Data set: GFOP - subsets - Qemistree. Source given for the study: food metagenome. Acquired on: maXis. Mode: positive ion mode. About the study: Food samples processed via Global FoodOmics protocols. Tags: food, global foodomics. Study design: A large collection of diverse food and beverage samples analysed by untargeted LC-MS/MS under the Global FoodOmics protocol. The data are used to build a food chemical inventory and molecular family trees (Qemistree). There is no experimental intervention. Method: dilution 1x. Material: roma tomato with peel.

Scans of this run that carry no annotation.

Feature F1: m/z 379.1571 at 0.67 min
strong (>30%): 379.1574
medium (5-30%): 217.1043
weak (<5%): 162.0211 218.1061

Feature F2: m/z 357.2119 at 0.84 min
strong (>30%): 215.1379
medium (5-30%): 70.0657 115.0851 127.0359 143.0778 145.0187 163.0393 169.1346 207.0299 216.1402 219.0278 235.0245 303.0547

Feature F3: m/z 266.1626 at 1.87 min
strong (>30%): 123.0434 222.1124
medium (5-30%): 112.1125 124.0462 129.1398 145.0483 165.0563
weak (<5%): 84.0792 85.0293 97.0291 100.0774 127.0395 167.1122

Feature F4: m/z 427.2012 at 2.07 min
strong (>30%): 177.0540 265.1441
medium (5-30%): 135.0815 145.0273 147.0462 147.0808 159.0801 159.1178 161.0970 173.1309 175.0747 175.1107 178.0583 187.1129 193.0884 198.1162 203.1072 211.1097 229.1212 235.1349 247.1342 248.1250 266.1469 343.1670 391.1857
weak (<5%): 105.0713 119.0869 185.0933

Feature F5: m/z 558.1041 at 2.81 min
strong (>30%): 251.0177
medium (5-30%): 129.0633 162.0232 179.0477 207.0241 233.0022 245.0609 252.0228 282.9829 309.0040 429.0597 465.0685 483.0738

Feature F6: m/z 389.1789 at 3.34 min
strong (>30%): 389.1774
medium (5-30%): 327.1755
weak (<5%): 127.0373 153.0892 223.0390 227.0887 387.1681

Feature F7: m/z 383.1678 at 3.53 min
strong (>30%): 383.1677
medium (5-30%): 203.0525

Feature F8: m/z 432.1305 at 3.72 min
strong (>30%): 165.0175 285.0757
medium (5-30%): 130.0485 147.0746 153.0207 166.0229 183.0294 191.0317 273.0748 286.0772
weak (<5%): 147.0430 165.0897 267.1198

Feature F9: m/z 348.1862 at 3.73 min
strong (>30%): 123.0436 222.1131
medium (5-30%): 112.1120 137.0569 165.0553 223.1184 293.1839 294.1909 303.0484
weak (<5%): 120.0809 124.0488 129.1319 151.1130 221.1269

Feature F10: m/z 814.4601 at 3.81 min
strong (>30%): 135.0801 255.2105 435.2735 574.3740 575.3779 605.3688 606.3717
medium (5-30%): 123.0799 147.0803 149.0957 256.2138 273.2200 365.2839 436.2776 545.3486 557.3475 558.3514 576.3796 607.3766 634.3956 635.3993 814.4578
weak (<5%): 136.0836 161.1318 383.2942 425.3039 443.3141 546.3505

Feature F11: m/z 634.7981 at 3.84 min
strong (>30%): 457.2063 535.7606 536.2628 625.7905
medium (5-30%): 127.0374 145.0491 163.0590 457.7091 458.2088 536.7645 544.7687 592.3848 593.3849 610.3941 616.7885 617.2869 617.7895 626.2960 626.7948
weak (<5%): 85.0279 115.0389 133.0492 255.2104 430.3287 435.2749 545.2651 556.7669 611.3992

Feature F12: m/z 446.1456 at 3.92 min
strong (>30%): 179.0334 299.0916
medium (5-30%): 180.0362 300.0981
weak (<5%): 179.0019 430.3343

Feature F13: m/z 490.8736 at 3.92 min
strong (>30%): 127.0377 140.0721 159.0342 163.0396 168.0654 489.2837

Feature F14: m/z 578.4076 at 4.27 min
strong (>30%): 578.4070
medium (5-30%): 161.1321 255.2102 435.2776 576.3878
weak (<5%): 145.0487 147.1141 173.1283 436.2869 457.2046 560.3985

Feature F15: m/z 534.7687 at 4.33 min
strong (>30%): 534.7699
medium (5-30%): 134.0974 136.1101 140.1080 297.0780 428.3486 457.2050 457.7134 524.7601 525.7629 526.2717 526.7604
weak (<5%): 161.1322 195.0368 429.3613 525.2590

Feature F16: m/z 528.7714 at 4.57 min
strong (>30%): 528.7733
medium (5-30%): 127.0386 145.0500 161.1328 416.3535 457.2072 457.7043 519.7653 520.2641 520.7634
weak (<5%): 115.0353 126.1294 133.0521 163.0576 255.2145 347.0920 417.3531 462.7470 525.7329 527.2406

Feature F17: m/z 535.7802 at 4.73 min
strong (>30%): 535.7799
medium (5-30%): 430.3665 457.2033 526.7905 527.2707
weak (<5%): 145.0492 255.2133 431.3781 469.7588 527.7674

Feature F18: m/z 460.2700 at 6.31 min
strong (>30%): 119.0857 135.0805
medium (5-30%): 107.0869 120.0885 129.0521 136.0807 416.2062
weak (<5%): 119.0604 133.0651 281.1347 457.3126

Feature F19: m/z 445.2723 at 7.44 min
strong (>30%): 98.9842 155.0097 183.0419
medium (5-30%): 156.0152
weak (<5%): 133.1000

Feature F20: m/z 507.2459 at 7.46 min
strong (>30%): 170.9793 337.2725 507.2448
medium (5-30%): 124.9355 227.0002 338.2772 461.2005
weak (<5%): 98.9850 127.0172 183.0416

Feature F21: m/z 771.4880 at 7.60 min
strong (>30%): 771.4879
weak (<5%): 291.2307 507.2488 768.5318

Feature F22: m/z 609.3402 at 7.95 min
strong (>30%): 609.3414
medium (5-30%): 607.3212
weak (<5%): 467.3754

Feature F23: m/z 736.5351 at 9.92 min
strong (>30%): 736.5352
weak (<5%): 736.3105

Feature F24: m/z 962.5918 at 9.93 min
strong (>30%): 962.5917
medium (5-30%): 681.3436
weak (<5%): 337.2783 682.3466 683.3615 684.3696 736.5319 737.5486 799.5383

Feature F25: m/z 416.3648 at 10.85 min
strong (>30%): 151.0752
medium (5-30%): 80.9489 150.0684 152.0788 177.0883 191.1057 416.3667
weak (<5%): 122.0771 164.0831 205.1216

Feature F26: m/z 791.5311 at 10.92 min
strong (>30%): 791.5276
medium (5-30%): 511.2887 535.2853
weak (<5%): 190.9048 298.2866 342.7708 483.2962 512.2863 521.3157 536.2925 616.4934 664.6214 665.6209 789.5437

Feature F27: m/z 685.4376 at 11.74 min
strong (>30%): 685.4368
weak (<5%): 683.4401

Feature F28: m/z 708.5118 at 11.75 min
strong (>30%): 495.2674 551.3294 552.3322 607.3919 608.3974 663.4554 664.4596
medium (5-30%): 439.2029 496.2701 553.3333 609.3971 665.4583 708.5120
weak (<5%): 440.2134 497.2718

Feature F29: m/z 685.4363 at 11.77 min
strong (>30%): 685.4371

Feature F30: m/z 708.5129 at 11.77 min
strong (>30%): 495.2662 551.3298 552.3332 607.3915 608.3944 663.4557 664.4592
medium (5-30%): 439.2053 496.2701 553.3333 609.3994 665.4591
weak (<5%): 497.2794

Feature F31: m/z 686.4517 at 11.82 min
strong (>30%): 686.4521
medium (5-30%): 216.9241 670.7870 683.4418
